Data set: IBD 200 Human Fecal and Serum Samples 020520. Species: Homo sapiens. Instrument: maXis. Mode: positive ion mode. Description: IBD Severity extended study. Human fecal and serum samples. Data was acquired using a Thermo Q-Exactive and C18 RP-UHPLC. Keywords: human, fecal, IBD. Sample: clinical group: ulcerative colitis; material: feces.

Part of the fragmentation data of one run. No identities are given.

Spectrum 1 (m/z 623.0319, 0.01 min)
[331.950,85]
[351.958,42]
[393.969,153]
[413.976,105]
[415.974,129]
[455.988,146]
[457.985,46]
[475.993,188]
[477.989,348]
[540.006,892]
[541.005,70]
[558.016,296]
[623.032,999]

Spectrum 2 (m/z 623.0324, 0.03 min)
[289.940,53]
[331.953,80]
[333.946,38]
[351.960,46]
[353.954,39]
[373.962,46]
[393.970,194]
[413.976,116]
[415.973,118]
[455.986,159]
[457.979,55]
[475.992,174]
[477.989,319]
[478.988,51]
[540.006,885]
[541.008,94]
[558.017,309]
[623.033,999]

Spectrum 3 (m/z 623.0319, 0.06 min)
[289.942,40]
[331.953,71]
[351.959,51]
[393.969,171]
[413.977,95]
[415.973,90]
[455.987,149]
[457.984,54]
[475.992,160]
[477.989,357]
[478.995,38]
[540.006,912]
[541.007,102]
[558.016,291]
[623.033,999]

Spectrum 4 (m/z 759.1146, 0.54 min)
[121.063,380]
[138.090,177]
[622.028,999]
[623.032,126]

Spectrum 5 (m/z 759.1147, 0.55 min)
[121.063,382]
[138.090,174]
[622.029,999]
[623.029,132]

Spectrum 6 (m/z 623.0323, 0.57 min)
[289.940,46]
[331.952,73]
[351.961,56]
[393.969,156]
[413.974,91]
[415.972,83]
[455.990,137]
[475.993,166]
[477.990,288]
[540.005,782]
[541.008,85]
[558.016,265]
[623.031,999]

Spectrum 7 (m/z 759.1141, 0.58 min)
[121.063,437]
[138.090,239]
[622.028,999]
[623.031,158]

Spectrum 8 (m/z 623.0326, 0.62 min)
[125.990,47]
[289.941,48]
[290.926,47]
[331.954,61]
[351.960,62]
[393.970,145]
[413.976,89]
[415.971,124]
[455.987,193]
[457.981,64]
[475.992,184]
[477.989,377]
[478.990,40]
[540.006,985]
[541.009,105]
[558.018,260]
[559.018,44]
[623.031,999]

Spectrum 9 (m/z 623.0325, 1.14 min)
[331.952,47]
[351.958,56]
[353.955,36]
[393.970,139]
[413.977,92]
[415.973,82]
[455.987,89]
[457.981,36]
[475.990,123]
[477.989,275]
[540.005,794]
[541.007,79]
[558.016,243]
[559.017,43]
[623.031,999]

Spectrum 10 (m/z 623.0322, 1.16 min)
[331.953,76]
[351.960,45]
[353.954,47]
[393.968,173]
[413.977,116]
[415.969,101]
[455.987,158]
[457.983,49]
[475.993,174]
[477.989,318]
[478.988,43]
[540.006,952]
[541.009,94]
[558.018,285]
[623.031,999]

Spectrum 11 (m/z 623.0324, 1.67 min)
[289.944,43]
[290.926,47]
[331.956,72]
[351.956,43]
[393.968,158]
[413.978,109]
[415.974,117]
[455.986,183]
[457.984,51]
[475.993,171]
[477.989,324]
[540.005,863]
[541.006,123]
[558.016,334]
[623.032,999]

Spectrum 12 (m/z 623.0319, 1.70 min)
[290.926,41]
[331.952,73]
[353.953,42]
[393.970,174]
[413.973,82]
[415.973,71]
[455.988,122]
[457.981,45]
[475.997,141]
[477.989,257]
[540.006,837]
[541.011,99]
[558.015,256]
[623.033,999]

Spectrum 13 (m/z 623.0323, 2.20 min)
[125.990,49]
[331.950,57]
[351.960,50]
[353.954,51]
[393.969,133]
[413.975,95]
[415.973,111]
[455.984,132]
[457.979,61]
[475.993,131]
[477.988,299]
[478.990,50]
[540.006,849]
[541.010,67]
[558.016,277]
[623.032,999]

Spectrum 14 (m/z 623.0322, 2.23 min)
[269.936,38]
[289.943,45]
[331.954,89]
[351.958,37]
[393.971,155]
[413.974,88]
[415.972,147]
[455.986,154]
[457.980,45]
[475.992,213]
[477.990,307]
[540.006,877]
[541.005,123]
[558.016,265]
[559.024,38]
[623.030,999]

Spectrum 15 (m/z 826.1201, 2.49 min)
[146.056,66]
[188.070,291]
[205.094,100]
[209.075,44]
[622.029,999]
[623.035,120]

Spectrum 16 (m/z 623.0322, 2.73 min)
[289.942,59]
[331.950,72]
[351.960,57]
[393.968,130]
[413.974,116]
[415.972,101]
[455.985,148]
[475.992,146]
[477.989,262]
[540.006,904]
[541.010,97]
[558.016,275]
[623.032,999]

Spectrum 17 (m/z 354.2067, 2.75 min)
[72.079,47]
[86.098,41]
[91.054,92]
[119.047,162]
[129.101,268]
[136.075,999]
[137.078,46]
[147.046,63]
[181.094,125]
[183.147,57]
[200.170,47]
[210.156,47]
[239.149,143]
[240.134,109]
[257.155,68]
[311.204,81]
[321.186,49]
[338.218,41]
[339.200,74]

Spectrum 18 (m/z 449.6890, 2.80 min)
[70.063,365]
[84.080,50]
[104.052,252]
[110.069,287]
[133.058,93]
[159.074,80]
[166.062,79]
[181.107,218]
[182.105,77]
[185.086,49]
[187.106,74]
[192.076,286]
[209.102,917]
[210.104,91]
[213.086,557]
[214.089,94]
[215.101,60]
[217.076,47]
[230.112,999]
[231.113,82]
[237.130,53]
[247.118,54]
[308.172,300]
[346.195,50]
[352.161,71]
[362.108,64]
[423.195,127]
[424.201,73]

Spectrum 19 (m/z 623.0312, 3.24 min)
[331.952,72]
[351.958,60]
[352.943,39]
[353.953,49]
[373.964,61]
[393.969,163]
[395.966,43]
[413.976,66]
[415.974,145]
[455.986,226]
[457.982,53]
[475.992,151]
[477.989,379]
[478.983,40]
[540.006,818]
[541.008,100]
[558.016,305]
[559.016,48]
[623.032,999]

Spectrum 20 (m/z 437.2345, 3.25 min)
[72.079,43]
[110.069,63]
[120.079,105]
[129.100,104]
[170.056,63]
[171.114,44]
[299.018,50]
[437.234,999]

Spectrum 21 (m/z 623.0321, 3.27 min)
[289.942,38]
[331.954,68]
[351.959,64]
[353.953,51]
[393.971,138]
[413.976,122]
[415.971,132]
[455.989,157]
[457.984,55]
[475.995,193]
[477.989,347]
[540.006,897]
[541.006,119]
[558.017,306]
[623.032,999]

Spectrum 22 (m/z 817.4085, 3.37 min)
[197.077,101]
[294.177,43]
[423.218,40]
[440.249,999]
[441.253,200]
[442.257,59]
[523.293,50]
[541.301,72]
[542.298,70]
[671.332,46]
[817.420,179]

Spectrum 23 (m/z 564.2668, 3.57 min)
[120.079,77]
[129.101,145]
[166.083,82]
[181.064,71]
[187.105,178]
[199.071,65]
[217.081,654]
[218.085,60]
[226.154,518]
[227.153,66]
[237.122,192]
[245.075,636]
[246.078,66]
[265.117,236]
[277.114,111]
[325.224,56]
[328.112,291]
[346.123,382]
[347.122,72]
[355.198,200]
[423.227,107]
[491.176,152]
[492.178,57]
[520.275,999]
[521.279,198]
[522.278,87]
[555.257,69]
[555.764,54]

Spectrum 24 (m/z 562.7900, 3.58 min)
[120.079,48]
[129.101,159]
[136.077,66]
[159.090,66]
[166.085,82]
[187.103,52]
[217.080,646]
[226.153,323]
[237.122,145]
[245.075,656]
[247.106,61]
[265.114,106]
[328.114,273]
[346.123,376]
[347.121,51]
[355.194,131]
[356.196,61]
[364.180,62]
[423.224,98]
[427.180,49]
[442.734,51]
[481.197,50]
[491.180,130]
[492.183,48]
[509.181,90]
[520.275,999]
[521.283,242]
[555.264,98]

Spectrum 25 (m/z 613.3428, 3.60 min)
[70.064,55]
[157.095,210]
[167.081,204]
[173.125,59]
[185.089,595]
[186.094,66]
[187.068,80]
[201.124,236]
[203.139,133]
[229.115,103]
[270.183,76]
[280.163,314]
[290.170,71]
[298.175,101]
[299.173,80]
[316.207,52]
[326.171,71]
[387.222,999]
[388.229,197]
[395.191,93]
[396.196,60]
[508.274,180]
[577.103,48]
[613.339,647]

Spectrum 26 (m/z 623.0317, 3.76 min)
[125.991,39]
[291.938,38]
[331.950,60]
[351.958,71]
[393.968,212]
[395.968,38]
[413.975,67]
[415.972,112]
[455.987,145]
[457.984,50]
[475.994,185]
[477.989,329]
[478.988,52]
[540.006,813]
[541.006,90]
[558.015,240]
[559.019,49]
[623.032,999]

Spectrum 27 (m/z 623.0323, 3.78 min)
[289.941,48]
[331.952,103]
[351.961,51]
[393.972,153]
[413.974,98]
[415.971,140]
[455.986,143]
[457.980,61]
[475.990,243]
[477.989,277]
[478.992,43]
[540.007,999]
[541.007,105]
[558.016,310]
[559.019,44]
[623.032,995]

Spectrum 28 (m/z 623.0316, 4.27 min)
[289.941,65]
[331.953,99]
[351.958,48]
[393.969,170]
[413.974,107]
[415.971,96]
[455.991,145]
[457.981,57]
[475.992,193]
[477.988,324]
[478.988,62]
[540.006,898]
[541.009,68]
[558.015,285]
[623.033,999]

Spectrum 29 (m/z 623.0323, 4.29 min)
[289.941,51]
[331.952,75]
[349.963,41]
[351.958,55]
[393.970,145]
[413.974,87]
[415.972,134]
[455.987,130]
[475.993,166]
[477.986,393]
[478.983,47]
[540.006,851]
[541.007,110]
[542.015,37]
[558.017,345]
[559.023,47]
[623.032,999]

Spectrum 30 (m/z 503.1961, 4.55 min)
[85.027,78]
[127.036,117]
[145.048,80]
[263.061,172]
[272.064,147]
[399.165,151]
[399.664,55]
[422.169,999]
[422.671,485]
[423.172,148]
[431.169,55]
[503.196,336]
